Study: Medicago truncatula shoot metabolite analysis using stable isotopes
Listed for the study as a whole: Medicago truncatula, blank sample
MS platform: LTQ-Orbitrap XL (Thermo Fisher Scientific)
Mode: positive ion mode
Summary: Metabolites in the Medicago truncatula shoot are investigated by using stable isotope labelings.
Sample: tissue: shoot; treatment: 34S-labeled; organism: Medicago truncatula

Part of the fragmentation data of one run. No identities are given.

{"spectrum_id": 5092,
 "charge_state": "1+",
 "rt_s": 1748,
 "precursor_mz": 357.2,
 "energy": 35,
 "data": [[207.2,2.2],[235.0,100.0],[253.1,33.5],[321.1,3.1],[338.5,5.9],[339.2,14.4]]}

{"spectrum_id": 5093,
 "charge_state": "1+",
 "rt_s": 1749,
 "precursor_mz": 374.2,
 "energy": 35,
 "data": [[235.1,27.3],[253.1,10.5],[312.8,4.9],[338.9,7.8],[342.3,3.4],[356.9,100.0],[358.3,25.4]]}

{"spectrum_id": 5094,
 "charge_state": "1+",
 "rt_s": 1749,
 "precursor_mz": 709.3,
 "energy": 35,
 "data": [[443.4,3.0],[551.7,5.2],[552.3,13.0],[554.1,3.3],[586.3,13.8],[591.2,3.9],[608.8,2.1],[645.2,19.5],[654.6,3.1],[659.1,6.9],[663.0,4.5],[664.7,3.3],[665.5,3.9],[676.6,5.5],[677.2,100.0],[690.1,5.2],[691.2,13.1]]}

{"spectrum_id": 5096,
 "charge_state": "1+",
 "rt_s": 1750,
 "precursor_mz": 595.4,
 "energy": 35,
 "data": [[293.2,6.8],[311.1,6.6],[329.3,6.3],[347.1,6.1],[375.0,5.9],[387.2,4.7],[402.3,5.8],[442.0,6.5],[449.1,6.0],[451.4,5.2],[463.2,5.9],[473.3,11.0],[474.2,6.5],[481.6,5.3],[497.1,7.2],[504.3,5.7],[508.6,8.0],[523.1,4.4],[540.7,7.6],[541.4,4.6],[549.2,4.8],[551.4,32.6],[558.9,55.5],[563.3,10.2],[566.4,4.5],[567.4,8.9],[576.3,13.7],[577.0,100.0]]}

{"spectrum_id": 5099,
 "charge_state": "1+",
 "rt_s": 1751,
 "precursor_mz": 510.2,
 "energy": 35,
 "data": [[353.2,2.5],[478.2,100.0],[482.2,2.6]]}

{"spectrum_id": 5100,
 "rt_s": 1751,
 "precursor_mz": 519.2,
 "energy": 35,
 "data": [[271.2,2.1],[433.4,4.5],[475.4,100.0],[483.1,2.9],[501.1,3.6]]}

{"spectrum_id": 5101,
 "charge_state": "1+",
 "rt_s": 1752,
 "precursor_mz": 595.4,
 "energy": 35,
 "data": [[281.5,6.4],[347.4,7.3],[353.5,8.8],[373.6,6.3],[398.7,8.8],[407.2,8.5],[433.4,6.2],[437.5,7.5],[449.1,5.1],[473.4,11.1],[491.4,6.6],[493.1,7.9],[496.6,7.8],[500.0,10.3],[501.5,5.6],[514.0,11.3],[519.1,9.8],[523.2,9.1],[535.3,9.6],[539.4,5.2],[541.4,5.5],[551.4,53.3],[559.0,59.0],[563.5,5.4],[567.2,6.7],[576.5,12.2],[577.1,100.0],[578.9,5.3]]}

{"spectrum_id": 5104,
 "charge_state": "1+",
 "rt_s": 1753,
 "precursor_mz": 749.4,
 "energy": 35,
 "data": [[353.3,6.3],[375.4,4.2],[403.4,3.9],[419.4,42.4],[421.3,42.2],[437.4,26.6],[447.4,7.9],[455.4,3.9],[465.2,100.0],[466.3,5.0],[483.2,21.1],[523.3,7.1],[568.9,5.0],[586.9,4.9],[625.4,4.0],[645.3,33.2],[661.2,3.9],[662.8,4.1],[663.7,4.1],[702.9,4.2],[703.6,8.6],[704.5,3.6],[705.4,5.9],[713.4,3.9],[715.3,5.5],[729.2,9.5],[730.3,9.0],[731.4,14.8]]}

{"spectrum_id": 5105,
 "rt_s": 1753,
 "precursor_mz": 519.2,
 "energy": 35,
 "data": [[433.5,4.1],[475.4,100.0]]}

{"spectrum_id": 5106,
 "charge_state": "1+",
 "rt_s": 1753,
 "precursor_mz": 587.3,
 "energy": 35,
 "data": [[187.2,6.1],[201.2,5.1],[229.2,4.6],[247.3,7.1],[307.3,4.5],[309.2,6.8],[321.4,4.8],[353.3,9.4],[371.3,4.6],[375.4,5.2],[403.3,5.3],[407.4,4.4],[419.3,33.1],[421.4,63.5],[437.3,28.8],[439.5,5.3],[447.3,13.4],[455.2,5.3],[465.3,100.0],[483.2,67.4],[501.1,18.9],[502.2,5.8],[525.3,14.7],[527.3,8.0],[543.3,25.1],[557.0,6.3],[568.5,6.8],[569.3,34.7]]}

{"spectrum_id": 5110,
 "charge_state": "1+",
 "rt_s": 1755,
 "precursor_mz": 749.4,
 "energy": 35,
 "data": [[353.3,6.3],[375.4,4.3],[419.4,60.8],[421.3,50.0],[437.3,24.5],[447.2,9.3],[455.4,3.9],[465.2,100.0],[466.4,4.6],[482.7,4.8],[483.3,19.9],[501.3,4.4],[523.3,6.4],[541.1,4.5],[586.9,4.6],[625.1,6.8],[645.2,39.6],[663.2,9.5],[686.1,4.4],[703.4,16.7],[705.5,9.9],[715.5,3.8],[716.2,6.2],[717.0,4.7],[729.5,7.5],[730.6,7.8],[731.4,13.5],[732.4,7.0]]}

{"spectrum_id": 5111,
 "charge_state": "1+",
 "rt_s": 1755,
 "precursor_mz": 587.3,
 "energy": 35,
 "data": [[173.2,10.9],[187.3,10.3],[229.2,6.7],[247.3,6.5],[321.2,6.5],[339.1,9.5],[347.3,6.4],[353.4,15.3],[375.4,10.1],[395.3,5.9],[419.3,31.5],[421.3,97.3],[425.4,5.9],[437.3,26.5],[439.5,11.0],[447.3,8.7],[465.2,100.0],[483.3,93.8],[501.2,24.0],[513.5,5.8],[525.2,28.4],[527.5,8.5],[543.3,49.7],[551.2,7.6],[555.5,8.6],[560.5,6.5],[568.5,9.0],[569.1,53.3]]}

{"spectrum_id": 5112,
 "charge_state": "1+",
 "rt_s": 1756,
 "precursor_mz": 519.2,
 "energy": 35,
 "data": [[433.3,6.2],[475.4,100.0]]}

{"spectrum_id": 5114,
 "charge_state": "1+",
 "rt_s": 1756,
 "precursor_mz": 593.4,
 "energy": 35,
 "data": [[287.2,7.6],[289.0,13.1],[309.3,6.3],[327.2,12.7],[345.4,5.5],[426.2,5.8],[431.5,4.5],[469.0,5.9],[475.2,5.7],[485.1,5.0],[489.2,7.5],[495.3,42.2],[513.3,8.6],[514.9,10.9],[531.4,10.3],[533.3,6.3],[535.4,4.4],[539.1,6.8],[547.0,4.1],[548.4,8.1],[549.4,55.6],[556.4,6.0],[557.2,15.5],[561.3,6.5],[570.2,5.4],[573.0,7.0],[574.5,18.0],[575.3,100.0]]}

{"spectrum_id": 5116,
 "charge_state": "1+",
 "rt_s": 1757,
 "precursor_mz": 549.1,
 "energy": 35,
 "data": [[283.2,7.5],[301.2,74.0],[302.2,2.6],[325.3,2.2],[343.2,31.2],[367.2,10.3],[409.2,20.6],[427.1,2.1],[469.1,3.0],[495.1,9.8],[513.2,100.0],[514.2,5.9],[530.5,3.8],[531.2,22.0]]}

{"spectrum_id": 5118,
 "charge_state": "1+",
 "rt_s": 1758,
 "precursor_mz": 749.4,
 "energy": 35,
 "data": [[419.4,46.6],[421.4,38.8],[437.4,24.9],[439.6,8.8],[445.1,6.7],[447.3,14.8],[465.3,100.0],[469.4,9.2],[483.4,14.3],[519.5,6.8],[541.7,7.5],[586.9,8.7],[617.9,7.2],[645.2,43.6],[661.4,7.2],[662.3,11.4],[663.6,13.3],[685.0,6.7],[687.5,10.7],[699.2,10.8],[703.0,18.4],[704.5,47.8],[705.5,88.8],[713.3,17.8],[717.4,17.7],[721.0,6.7],[731.4,53.5],[732.9,23.4]]}

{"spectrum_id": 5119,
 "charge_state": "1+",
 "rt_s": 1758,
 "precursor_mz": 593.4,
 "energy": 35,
 "data": [[255.5,4.0],[289.1,11.4],[327.1,4.5],[345.5,4.2],[347.1,5.0],[358.2,4.5],[431.1,5.0],[443.6,8.2],[447.3,11.6],[448.3,4.4],[491.6,4.3],[495.4,39.5],[496.4,5.0],[512.5,5.0],[513.4,11.6],[521.0,4.8],[531.2,6.7],[533.5,4.2],[538.8,9.4],[547.0,4.0],[549.2,68.9],[557.3,21.0],[561.2,9.1],[573.0,6.3],[574.6,20.8],[575.2,100.0],[576.1,4.0],[584.9,6.7]]}

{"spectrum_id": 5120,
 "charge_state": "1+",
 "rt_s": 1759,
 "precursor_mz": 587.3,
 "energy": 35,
 "data": [[247.3,7.1],[309.1,6.5],[321.4,9.5],[339.3,7.7],[375.5,6.4],[381.4,5.5],[407.4,9.2],[421.4,26.8],[425.4,9.4],[431.7,5.6],[433.4,9.4],[437.4,6.5],[441.6,13.8],[465.3,26.5],[483.2,30.7],[501.1,18.1],[525.0,13.6],[527.4,18.3],[541.0,8.8],[543.1,100.0],[545.6,4.8],[555.3,9.3],[558.9,11.1],[559.8,4.8],[564.4,5.0],[569.3,23.2],[571.0,15.0],[578.7,9.3]]}

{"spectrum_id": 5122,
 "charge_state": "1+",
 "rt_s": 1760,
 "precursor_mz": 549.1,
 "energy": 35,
 "data": [[283.1,8.3],[301.2,80.5],[302.3,3.5],[343.2,34.0],[344.3,2.1],[367.2,10.2],[409.2,21.8],[469.1,2.1],[495.1,7.9],[513.2,100.0],[514.2,8.7],[530.5,4.8],[531.2,20.3],[532.2,3.1]]}

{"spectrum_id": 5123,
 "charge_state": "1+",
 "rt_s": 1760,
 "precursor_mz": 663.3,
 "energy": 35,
 "data": [[345.1,4.2],[477.3,2.9],[510.4,6.0],[540.3,38.9],[599.3,2.8],[630.2,7.7],[631.2,100.0],[645.4,5.3],[646.2,12.3]]}

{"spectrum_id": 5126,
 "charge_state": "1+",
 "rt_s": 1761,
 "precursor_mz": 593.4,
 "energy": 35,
 "data": [[287.1,4.5],[289.1,4.3],[303.4,5.0],[309.0,7.8],[325.3,4.3],[326.9,4.9],[327.5,4.1],[403.5,3.9],[414.2,6.6],[440.2,4.0],[445.4,4.3],[495.2,8.8],[497.4,4.8],[500.6,3.7],[505.3,4.1],[507.2,12.9],[509.4,4.2],[513.4,13.6],[530.9,6.2],[533.6,4.4],[540.9,4.2],[549.2,100.0],[549.8,3.9],[557.2,16.2],[561.3,7.0],[572.9,4.5],[575.3,89.6],[583.7,6.6]]}

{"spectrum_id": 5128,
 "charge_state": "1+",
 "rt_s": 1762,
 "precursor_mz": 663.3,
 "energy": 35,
 "data": [[301.2,4.0],[302.3,4.2],[313.2,5.8],[345.2,17.8],[476.2,6.9],[477.2,3.1],[478.3,3.2],[508.3,2.3],[510.2,4.0],[524.4,2.0],[540.3,76.2],[541.3,2.5],[598.3,2.0],[599.3,2.9],[614.2,4.3],[629.2,9.3],[630.5,16.7],[631.2,100.0],[632.3,7.1],[644.6,2.4],[646.0,95.6]]}

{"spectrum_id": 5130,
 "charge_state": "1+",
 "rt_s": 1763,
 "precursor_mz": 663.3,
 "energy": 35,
 "data": [[510.7,2.0],[511.3,5.0],[540.2,13.0],[541.2,36.9],[600.3,3.2],[631.4,18.3],[632.2,100.0],[646.3,7.1],[647.2,6.5]]}

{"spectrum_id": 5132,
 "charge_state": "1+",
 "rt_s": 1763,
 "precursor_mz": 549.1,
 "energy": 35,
 "data": [[283.2,9.0],[301.1,100.0],[302.9,2.5],[313.3,2.2],[325.1,2.4],[343.2,41.0],[367.2,9.6],[409.2,26.2],[425.0,2.2],[427.0,2.7],[463.2,2.3],[468.8,2.1],[475.3,2.2],[495.2,7.1],[496.0,3.0],[504.5,3.3],[505.3,4.2],[512.5,7.5],[513.3,97.9],[517.3,2.1],[530.4,5.9],[531.2,34.9],[532.5,2.4],[539.9,3.2]]}

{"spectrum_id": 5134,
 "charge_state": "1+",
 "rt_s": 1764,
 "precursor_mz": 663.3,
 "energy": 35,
 "data": [[301.2,3.9],[302.2,3.6],[313.3,4.0],[345.2,13.1],[476.2,15.4],[477.2,7.0],[478.3,2.7],[508.2,2.2],[510.3,2.7],[524.3,2.3],[540.3,100.0],[597.3,5.9],[598.3,3.2],[599.2,3.7],[614.2,2.2],[629.1,14.0],[630.5,15.8],[631.2,92.3],[644.7,3.2],[645.5,12.4],[646.1,52.6]]}

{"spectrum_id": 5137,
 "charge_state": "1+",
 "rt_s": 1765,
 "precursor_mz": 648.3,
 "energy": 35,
 "data": [[208.2,7.9],[288.2,2.2],[365.1,6.0],[391.2,2.8],[409.2,23.5],[423.1,6.1],[441.2,25.9],[493.2,7.2],[495.4,4.0],[509.2,4.2],[525.2,71.4],[527.3,10.5],[554.2,6.4],[571.7,3.0],[572.3,12.9],[580.2,5.4],[597.8,5.7],[598.4,24.4],[612.3,3.7],[615.3,13.1],[616.2,100.0],[629.4,6.7],[630.2,17.1]]}

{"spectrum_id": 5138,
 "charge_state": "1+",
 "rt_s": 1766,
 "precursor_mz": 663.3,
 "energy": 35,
 "data": [[479.3,3.0],[510.9,3.9],[517.5,2.7],[540.5,13.5],[541.4,32.6],[574.3,2.5],[600.1,5.6],[631.2,7.3],[632.3,100.0],[646.3,17.8],[647.4,4.6]]}

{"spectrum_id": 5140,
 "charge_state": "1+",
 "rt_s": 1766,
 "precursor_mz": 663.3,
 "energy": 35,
 "data": [[313.2,2.3],[345.2,5.5],[476.2,13.6],[477.2,5.8],[478.2,2.2],[540.3,100.0],[597.3,5.5],[598.3,3.1],[599.3,3.5],[629.2,12.2],[631.1,91.8],[632.4,2.4],[645.4,9.8],[646.1,26.7]]}

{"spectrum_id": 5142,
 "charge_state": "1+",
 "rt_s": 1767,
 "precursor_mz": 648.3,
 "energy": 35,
 "data": [[208.2,8.1],[318.2,2.7],[365.2,6.1],[391.3,4.0],[409.1,24.7],[423.2,6.5],[441.2,26.0],[493.1,7.6],[495.4,3.8],[509.4,3.7],[525.2,79.9],[527.3,10.1],[554.2,5.3],[571.6,2.2],[572.3,15.6],[580.3,5.3],[598.2,31.9],[612.3,2.6],[615.5,20.7],[616.3,100.0],[629.6,8.2],[630.4,17.7]]}

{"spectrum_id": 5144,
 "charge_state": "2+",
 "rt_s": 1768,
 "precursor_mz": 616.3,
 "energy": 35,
 "data": [[309.0,6.9],[365.0,11.3],[387.8,7.8],[391.3,6.1],[409.2,9.6],[419.8,7.4],[421.5,8.6],[422.8,10.6],[461.9,11.6],[463.2,7.6],[474.9,8.6],[493.4,9.4],[511.5,6.5],[512.5,5.9],[540.7,8.6],[553.6,12.5],[554.5,11.7],[571.5,58.4],[572.5,86.8],[580.2,8.0],[584.4,7.0],[588.3,5.8],[597.4,41.7],[598.3,100.0],[599.4,17.8],[607.0,6.7],[662.2,6.2],[923.2,7.2]]}

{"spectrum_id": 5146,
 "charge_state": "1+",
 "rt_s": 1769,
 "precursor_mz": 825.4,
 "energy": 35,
 "data": [[289.0,8.4],[306.9,12.9],[437.2,10.2],[439.1,7.7],[455.3,47.9],[473.2,15.3],[483.1,5.3],[501.2,20.9],[519.2,34.9],[663.5,5.5],[725.1,9.1],[742.5,7.1],[743.3,28.0],[753.2,4.8],[760.9,42.0],[763.7,4.9],[769.3,4.1],[770.7,7.2],[771.5,10.6],[777.9,5.3],[779.0,45.0],[780.3,5.7],[781.3,5.8],[789.1,95.1],[805.6,7.2],[806.4,21.0],[807.2,100.0],[811.0,5.3]]}

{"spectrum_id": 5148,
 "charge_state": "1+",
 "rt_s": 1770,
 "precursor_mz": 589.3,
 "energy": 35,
 "data": [[255.6,3.7],[265.2,3.7],[323.3,5.3],[339.0,4.5],[387.2,7.1],[399.2,4.8],[403.2,4.2],[421.1,4.0],[427.0,8.1],[441.3,3.4],[461.3,3.9],[462.4,5.2],[495.4,4.6],[503.5,10.7],[515.5,6.0],[527.3,7.4],[529.4,10.9],[535.2,6.0],[537.3,4.7],[543.0,8.1],[545.4,100.0],[552.7,10.3],[553.4,7.2],[559.4,5.2],[566.7,4.3],[570.7,18.1],[571.4,33.2],[573.1,4.6]]}

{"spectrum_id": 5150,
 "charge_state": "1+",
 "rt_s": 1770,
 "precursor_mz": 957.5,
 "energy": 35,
 "data": [[419.3,42.3],[434.4,31.1],[455.4,90.3],[546.5,55.8],[549.3,15.4],[551.3,16.5],[563.8,16.9],[595.5,30.8],[601.3,25.3],[627.4,20.3],[630.5,73.3],[631.1,91.5],[673.5,14.8],[675.5,17.9],[741.0,22.7],[745.1,19.7],[755.6,47.7],[811.1,85.4],[827.4,87.8],[872.5,51.5],[895.6,47.2],[911.4,35.1],[914.0,22.2],[926.6,54.7],[927.3,21.3],[939.4,100.0],[940.4,29.9],[948.6,39.3]]}

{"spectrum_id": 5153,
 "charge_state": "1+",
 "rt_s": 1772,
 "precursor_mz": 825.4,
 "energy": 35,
 "data": [[352.7,23.4],[383.5,18.1],[413.1,19.0],[417.2,29.0],[437.4,21.4],[455.3,19.9],[563.2,58.4],[569.0,46.6],[581.3,18.4],[682.6,21.1],[683.9,21.0],[692.5,19.3],[711.3,24.7],[720.3,21.1],[729.3,33.1],[739.1,24.0],[743.2,45.8],[743.9,29.1],[751.6,19.9],[763.7,34.5],[769.3,56.1],[781.5,100.0],[789.1,28.8],[793.0,78.0],[793.8,52.0],[804.1,32.0],[806.7,95.9],[807.4,78.7]]}

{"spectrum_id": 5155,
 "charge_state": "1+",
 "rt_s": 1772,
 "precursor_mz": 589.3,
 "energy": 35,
 "data": [[227.1,10.5],[311.2,5.4],[323.1,5.9],[341.3,5.5],[402.2,5.1],[424.8,5.2],[427.4,6.4],[443.5,5.2],[473.0,8.2],[500.2,9.1],[503.2,4.9],[513.5,8.8],[515.5,7.6],[526.7,5.1],[529.5,13.7],[530.3,5.1],[543.3,15.5],[545.3,100.0],[546.4,5.7],[551.0,11.1],[553.6,6.2],[555.6,6.0],[557.0,7.7],[559.5,7.3],[571.1,52.2],[572.3,9.3],[579.9,6.7],[580.8,6.4]]}

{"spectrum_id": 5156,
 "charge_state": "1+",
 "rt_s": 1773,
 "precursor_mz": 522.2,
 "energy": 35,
 "data": [[387.2,2.9],[399.2,8.7],[401.2,100.0],[477.4,4.0],[490.1,92.8],[504.3,4.7]]}

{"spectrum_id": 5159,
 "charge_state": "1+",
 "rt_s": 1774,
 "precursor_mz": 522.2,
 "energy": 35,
 "data": [[387.3,2.1],[399.3,8.3],[401.2,100.0],[477.3,5.9],[490.2,84.8],[504.3,4.6]]}

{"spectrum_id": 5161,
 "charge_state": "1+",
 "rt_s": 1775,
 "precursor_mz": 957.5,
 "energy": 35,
 "data": [[405.6,23.4],[567.3,63.4],[615.0,39.8],[620.3,56.5],[632.1,41.7],[632.8,34.0],[684.2,30.7],[692.2,37.4],[696.7,27.3],[756.0,40.1],[796.2,70.9],[797.1,30.2],[811.1,45.9],[812.5,100.0],[829.7,44.3],[839.5,45.6],[858.8,39.2],[860.2,29.3],[862.1,22.3],[878.1,57.4],[879.4,21.8],[890.9,36.8],[896.7,46.1],[915.4,23.6],[922.1,28.1],[926.5,86.6],[940.1,82.1],[940.8,58.5]]}

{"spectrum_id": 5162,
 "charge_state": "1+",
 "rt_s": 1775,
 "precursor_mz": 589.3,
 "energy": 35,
 "data": [[181.4,7.7],[197.4,6.9],[253.3,6.4],[283.1,11.5],[341.3,20.9],[352.3,9.4],[411.5,7.0],[417.9,10.4],[459.4,12.5],[467.7,6.6],[485.5,11.0],[487.7,8.1],[491.5,11.3],[498.7,10.5],[503.3,20.2],[506.3,7.4],[507.6,6.7],[527.5,9.1],[528.7,6.3],[529.4,24.6],[543.4,19.2],[545.4,100.0],[547.5,14.2],[553.0,9.4],[557.4,9.4],[559.3,14.4],[560.7,12.9],[571.2,89.7]]}

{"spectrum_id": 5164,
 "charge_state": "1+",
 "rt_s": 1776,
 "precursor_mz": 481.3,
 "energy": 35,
 "data": [[303.1,3.1],[335.1,7.8],[353.0,7.0],[407.0,4.9],[425.0,100.0],[462.4,2.1],[463.1,4.4]]}

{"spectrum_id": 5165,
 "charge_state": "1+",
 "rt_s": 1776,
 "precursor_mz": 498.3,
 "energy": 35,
 "data": [[335.1,3.2],[425.0,98.8],[462.9,2.7],[480.3,15.6],[481.0,100.0]]}

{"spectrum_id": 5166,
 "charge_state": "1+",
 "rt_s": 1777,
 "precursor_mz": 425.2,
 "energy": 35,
 "data": [[177.0,4.4],[195.1,3.8],[213.1,2.3],[231.1,22.7],[248.9,6.5],[273.2,3.6],[287.1,3.1],[291.2,2.4],[298.9,5.6],[303.0,33.4],[317.1,28.4],[320.9,3.5],[335.0,100.0],[353.0,18.8],[389.2,2.2],[407.0,19.5],[409.0,2.5]]}

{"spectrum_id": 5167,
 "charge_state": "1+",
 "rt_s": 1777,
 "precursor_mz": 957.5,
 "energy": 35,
 "data": [[397.5,18.3],[455.2,29.3],[457.5,24.9],[476.4,36.3],[573.4,15.7],[595.6,32.5],[601.9,20.1],[613.2,41.9],[627.3,27.3],[630.9,31.4],[634.9,24.7],[691.6,16.1],[709.3,25.3],[727.7,12.9],[771.3,15.7],[792.7,20.1],[795.7,19.6],[810.5,50.2],[811.3,100.0],[815.6,14.1],[846.4,16.1],[876.6,27.3],[894.3,43.9],[897.8,19.1],[913.5,15.7],[915.7,28.6],[938.5,53.5],[939.7,37.8]]}

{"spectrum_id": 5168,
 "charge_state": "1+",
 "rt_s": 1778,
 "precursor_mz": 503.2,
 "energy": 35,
 "data": [[357.3,10.1],[403.3,14.6],[447.3,100.0],[459.3,50.6]]}

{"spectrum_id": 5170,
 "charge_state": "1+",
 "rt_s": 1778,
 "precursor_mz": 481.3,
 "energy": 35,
 "data": [[303.2,2.7],[335.1,9.5],[353.1,6.7],[407.1,5.1],[424.5,13.1],[425.1,100.0],[463.1,4.1]]}

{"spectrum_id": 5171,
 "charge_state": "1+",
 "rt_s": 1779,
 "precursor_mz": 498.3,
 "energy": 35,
 "data": [[353.1,2.3],[425.0,92.8],[463.2,2.1],[480.3,15.1],[481.0,100.0]]}

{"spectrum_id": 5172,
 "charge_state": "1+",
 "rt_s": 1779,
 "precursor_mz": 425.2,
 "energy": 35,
 "data": [[177.0,5.0],[195.2,3.4],[213.1,2.6],[231.1,19.5],[249.1,6.4],[273.1,3.0],[291.2,2.4],[299.2,5.7],[303.0,29.2],[317.1,26.6],[320.9,4.8],[335.0,100.0],[353.1,17.1],[406.4,2.3],[407.2,18.4]]}

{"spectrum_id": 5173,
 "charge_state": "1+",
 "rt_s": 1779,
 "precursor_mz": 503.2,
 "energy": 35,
 "data": [[357.3,9.3],[403.3,13.8],[447.3,100.0],[459.4,46.7]]}

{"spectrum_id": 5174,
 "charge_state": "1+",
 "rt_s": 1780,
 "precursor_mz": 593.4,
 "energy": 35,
 "data": [[273.5,2.2],[289.2,3.0],[291.3,3.8],[309.4,4.6],[313.3,3.1],[327.4,6.0],[345.2,5.0],[360.3,2.9],[405.3,2.3],[451.1,4.3],[456.8,2.4],[489.5,2.9],[503.4,3.5],[507.3,4.9],[521.1,5.2],[525.1,9.5],[532.3,2.2],[533.4,3.1],[539.2,2.1],[549.4,17.7],[556.4,6.2],[557.3,19.4],[558.9,2.8],[561.3,2.6],[574.5,22.2],[575.2,100.0],[575.9,7.0],[584.1,3.4]]}

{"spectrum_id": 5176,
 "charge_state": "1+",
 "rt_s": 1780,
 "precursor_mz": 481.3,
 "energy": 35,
 "data": [[303.1,3.2],[335.0,8.5],[353.1,6.1],[407.2,3.0],[425.0,100.0],[463.0,5.6]]}

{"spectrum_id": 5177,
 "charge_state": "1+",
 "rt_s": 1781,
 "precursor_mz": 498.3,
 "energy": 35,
 "data": [[335.1,2.7],[425.0,85.1],[463.0,2.1],[480.8,100.0]]}
